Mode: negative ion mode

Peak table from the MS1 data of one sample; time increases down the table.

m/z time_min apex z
450.050 2.24 1.2e1 -
151.032 2.25 1.0e1 -
629.156 2.26 1.3e1 -
942.298 2.26 4.1e0 -
102.949 2.27 1.4e1 -
174.879 2.27 4.1e0 -
102.943 2.28 1.3e1 -
301.083 2.30 1.0e1 -
634.035 2.30 4.1e0 -
206.970 2.31 9.1e0 -
146.942 2.31 7.0e0 -
161.044 2.32 1.8e1 -
1255.387 2.32 1.5e1 -
164.893 2.32 5.1e0 -
1545.967 2.33 7.1e0 -
105.936 2.33 4.1e0 -
183.010 2.33 1.8e1 -
173.874 2.33 4.1e0 -
162.896 2.35 6.0e0 -
341.090 2.36 2.7e1 -
134.872 2.36 5.1e0 -
348.083 2.38 1.6e1 -
180.068 2.40 2.1e1 -
117.934 2.40 5.1e0 -
1093.311 2.41 4.1e0 -
565.031 2.42 1.1e1 -
152.901 2.42 8.0e0 -
367.062 2.43 2.4e1 -
341.085 2.43 1.8e1 -
506.145 2.43 3.0e0 -
178.840 2.45 4.1e0 -
101.019 2.46 1.3e1 -
304.076 2.47 2.5e1 -
352.858 2.47 4.2e0 -
162.980 2.48 1.0e1 -
102.948 2.49 1.5e1 -
118.990 2.49 1.0e1 -
103.919 2.49 9.2e0 -
275.014 2.50 3.0e0 -
566.061 2.51 4.4e0 -
